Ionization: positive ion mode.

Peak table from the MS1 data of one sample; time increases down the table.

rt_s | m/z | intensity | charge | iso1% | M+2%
948 | 637.655 | 2.9e1 | - | - | -
948 | 692.694 | 2.6e1 | - | - | -
948 | 547.517 | 1.9e1 | - | - | -
948 | 634.634 | 5.0e1 | - | - | -
948 | 624.655 | 3.6e1 | - | - | -
948 | 284.923 | 3.1e1 | - | - | -
948 | 100.018 | 2.4e1 | - | - | -
948 | 716.214 | 1.4e1 | - | - | -
948 | 313.912 | 1.2e1 | - | - | -
949 | 143.964 | 5.4e1 | - | - | -
949 | 526.542 | 4.2e1 | - | - | -
949 | 665.682 | 1.9e1 | - | - | -
949 | 521.509 | 1.7e1 | - | - | -
949 | 659.647 | 1.7e1 | - | - | -
949 | 714.696 | 1.5e1 | - | - | -
949 | 683.644 | 1.4e1 | - | - | -
949 | 744.745 | 1.1e1 | - | - | -
949 | 632.625 | 4.5e1 | - | - | -
949 | 616.595 | 4.3e1 | - | - | -
949 | 579.583 | 3.7e1 | - | - | -
950 | 576.561 | 5.6e1 | - | - | -
950 | 602.574 | 4.4e1 | - | - | -
950 | 498.509 | 2.5e1 | - | - | -
950 | 182.199 | 1.7e1 | - | - | -
950 | 286.913 | 1.1e1 | - | - | -
950 | 748.777 | 9.1e0 | - | - | -
950 | 606.604 | 5.7e1 | - | - | -
950 | 648.657 | 3.3e1 | - | - | -
950 | 656.615 | 2.6e1 | - | - | -
950 | 561.527 | 2.5e1 | - | - | -
950 | 549.532 | 2.3e1 | - | - | -
950 | 732.749 | 1.7e1 | - | - | -
950 | 699.649 | 1.4e1 | - | - | -
950 | 114.019 | 1.0e1 | - | - | -
950 | 494.836 | 8.1e0 | - | - | -
951 | 141.986 | 4.7e1 | - | - | -
951 | 508.488 | 3.2e1 | - | - | -
951 | 581.600 | 3.1e1 | - | - | -
951 | 101.510 | 1.4e1 | - | - | -
951 | 507.274 | 1.3e1 | - | - | -
951 | 730.724 | 1.1e1 | - | - | -
951 | 554.577 | 5.1e1 | - | - | -
951 | 610.624 | 3.8e1 | - | - | -
951 | 563.548 | 3.2e1 | - | - | -
951 | 546.514 | 3.0e1 | - | - | -
951 | 621.628 | 2.7e1 | - | - | -
951 | 658.619 | 2.1e1 | - | - | -
951 | 689.672 | 1.7e1 | - | - | -
952 | 630.597 | 3.8e1 | - | - | -
952 | 638.658 | 3.3e1 | - | - | -
952 | 551.551 | 3.1e1 | - | - | -
952 | 532.471 | 2.9e1 | - | - | -
952 | 643.614 | 1.9e1 | - | - | -
952 | 617.595 | 1.9e1 | - | - | -
952 | 570.601 | 1.7e1 | - | - | -
952 | 618.601 | 4.1e1 | - | - | -
952 | 572.526 | 2.3e1 | - | - | -
952 | 545.486 | 1.5e1 | - | - | -
952 | 138.980 | 1.4e1 | - | - | -
952 | 718.720 | 1.4e1 | - | - | -
952 | 685.629 | 1.0e1 | - | - | -
953 | 186.989 | 2.5e1 | - | - | -
953 | 535.509 | 2.4e1 | - | - | -
953 | 102.135 | 2.3e1 | - | - | -
953 | 523.516 | 2.0e1 | - | - | -
953 | 677.688 | 1.8e1 | - | - | -
953 | 684.643 | 1.7e1 | - | - | -
953 | 391.287 | 1.4e1 | - | - | -
953 | 157.090 | 8.1e0 | - | - | -
953 | 604.596 | 4.9e1 | - | - | -
953 | 596.628 | 3.3e1 | - | - | -
953 | 537.527 | 2.7e1 | - | - | -
953 | 100.015 | 2.4e1 | - | - | -
953 | 558.526 | 2.0e1 | - | - | -
953 | 521.491 | 2.0e1 | - | - | -
953 | 673.630 | 1.8e1 | - | - | -
954 | 354.382 | 2.7e1 | - | - | -
954 | 514.541 | 1.6e1 | - | - | -
954 | 712.703 | 1.4e1 | - | - | -
954 | 337.277 | 1.1e1 | - | - | -
954 | 594.604 | 5.5e1 | - | - | -
954 | 662.659 | 4.4e1 | - | - | -
954 | 113.019 | 3.1e1 | - | - | -
954 | 339.360 | 2.4e1 | - | - | -
954 | 494.484 | 2.1e1 | - | - | -
954 | 927.256 | 2.0e1 | - | - | -
954 | 102.090 | 1.3e1 | - | - | -
954 | 709.664 | 8.6e0 | - | - | -
955 | 624.657 | 3.3e1 | - | - | -
955 | 674.675 | 3.0e1 | - | - | -
955 | 138.985 | 1.5e1 | - | - | -
955 | 115.972 | 1.5e1 | - | - | -
955 | 243.890 | 3.9e1 | - | - | -
955 | 678.686 | 3.0e1 | - | - | -
955 | 676.686 | 2.7e1 | - | - | -
955 | 535.497 | 2.1e1 | - | - | -
955 | 544.499 | 2.0e1 | - | - | -
956 | 561.535 | 2.5e1 | - | - | -
956 | 629.598 | 2.4e1 | - | - | -
956 | 702.679 | 2.4e1 | - | - | -
956 | 301.164 | 1.1e1 | - | - | -
956 | 538.541 | 4.9e1 | - | - | -
956 | 101.510 | 1.3e1 | - | - | -
956 | 663.477 | 1.3e1 | - | - | -
957 | 552.557 | 5.8e1 | - | - | -
957 | 592.596 | 5.8e1 | - | - | -
957 | 588.556 | 4.4e1 | - | - | -
957 | 610.631 | 3.9e1 | - | - | -
957 | 666.679 | 3.1e1 | - | - | -
957 | 509.490 | 1.8e1 | - | - | -
957 | 245.894 | 1.8e1 | - | - | -
957 | 667.706 | 1.5e1 | - | - | -
957 | 113.970 | 1.1e1 | - | - | -
957 | 716.204 | 8.1e0 | - | - | -
957 | 590.574 | 5.9e1 | - | - | -
957 | 538.549 | 5.3e1 | - | - | -
957 | 662.674 | 4.5e1 | - | - | -
957 | 540.561 | 4.1e1 | - | - | -
957 | 642.618 | 3.1e1 | - | - | -
957 | 682.675 | 2.5e1 | - | - | -
957 | 663.666 | 2.4e1 | - | - | -
957 | 718.732 | 2.2e1 | 1 | 27 | -
957 | 245.888 | 2.1e1 | - | - | -
957 | 145.964 | 2.1e1 | - | - | -
957 | 413.290 | 1.6e1 | - | - | -
958 | 184.995 | 5.3e1 | - | - | -
958 | 562.547 | 4.9e1 | - | - | -
958 | 579.576 | 3.6e1 | - | - | -
958 | 141.965 | 3.4e1 | - | - | -
958 | 605.599 | 2.8e1 | - | - | -
958 | 537.536 | 2.5e1 | - | - | -
958 | 617.588 | 2.5e1 | - | - | -
958 | 511.501 | 1.6e1 | - | - | -
958 | 139.997 | 5.5e1 | - | - | -
958 | 568.585 | 4.6e1 | - | - | -
958 | 141.991 | 2.9e1 | - | - | -
958 | 583.603 | 2.4e1 | - | - | -
958 | 170.101 | 1.4e1 | - | - | -
959 | 630.617 | 3.9e1 | - | - | -
959 | 600.426 | 1.8e1 | - | - | -
959 | 648.651 | 4.5e1 | 1 | 61 | -
959 | 616.595 | 4.1e1 | - | - | -
959 | 536.521 | 3.8e1 | - | - | -
959 | 563.540 | 2.4e1 | - | - | -
959 | 115.969 | 1.1e1 | - | - | -
960 | 644.626 | 3.7e1 | - | - | -
960 | 652.684 | 3.7e1 | - | - | -
960 | 646.641 | 3.5e1 | - | - | -
960 | 146.985 | 3.4e1 | - | - | -
960 | 508.496 | 2.9e1 | - | - | -
960 | 413.279 | 2.9e1 | - | - | -
960 | 141.002 | 2.8e1 | - | - | -
960 | 528.552 | 2.2e1 | - | - | -
960 | 101.015 | 1.2e1 | - | - | -
960 | 604.599 | 5.2e1 | - | - | -
960 | 536.532 | 4.5e1 | - | - | -
960 | 635.627 | 2.9e1 | - | - | -
960 | 103.962 | 2.3e1 | - | - | -
960 | 251.192 | 2.2e1 | - | - | -
960 | 546.508 | 2.1e1 | - | - | -
960 | 573.518 | 1.7e1 | - | - | -
960 | 193.160 | 1.4e1 | - | - | -
960 | 276.277 | 1.2e1 | - | - | -
961 | 294.300 | 5.4e1 | - | - | -
961 | 622.637 | 5.1e1 | - | - | -
961 | 332.302 | 4.9e1 | 1 | 23 | -
961 | 368.309 | 3.5e1 | - | - | -
961 | 607.607 | 3.5e1 | - | - | -
961 | 560.543 | 2.8e1 | - | - | -
961 | 659.646 | 1.8e1 | - | - | -
961 | 657.607 | 1.6e1 | - | - | -
961 | 687.661 | 1.4e1 | - | - | -
961 | 571.495 | 1.2e1 | - | - | -
961 | 339.354 | 1.0e1 | - | - | -
961 | 200.173 | 5.6e1 | - | - | -
961 | 674.652 | 3.5e1 | - | - | -
961 | 631.607 | 2.5e1 | - | - | -
961 | 140.998 | 2.4e1 | - | - | -
961 | 525.524 | 2.0e1 | - | - | -
961 | 478.442 | 9.1e0 | - | - | -
962 | 642.609 | 3.6e1 | - | - | -
962 | 512.526 | 3.2e1 | - | - | -
962 | 577.567 | 3.0e1 | - | - | -
962 | 539.540 | 2.6e1 | - | - | -
962 | 645.623 | 2.1e1 | - | - | -
962 | 509.499 | 1.6e1 | - | - | -
962 | 606.606 | 5.9e1 | - | - | -
962 | 615.577 | 2.5e1 | - | - | -
962 | 653.673 | 1.9e1 | - | - | -
962 | 458.473 | 9.4e0 | - | - | -
963 | 634.629 | 5.4e1 | - | - | -
963 | 602.577 | 4.2e1 | - | - | -
963 | 650.663 | 4.1e1 | - | - | -
963 | 662.662 | 4.0e1 | - | - | -
963 | 183.146 | 1.7e1 | - | - | -
963 | 619.453 | 9.2e0 | - | - | -
963 | 581.593 | 4.2e1 | - | - | -
963 | 614.580 | 3.5e1 | - | - | -
963 | 664.695 | 3.0e1 | - | - | -
963 | 112.522 | 2.0e1 | - | - | -
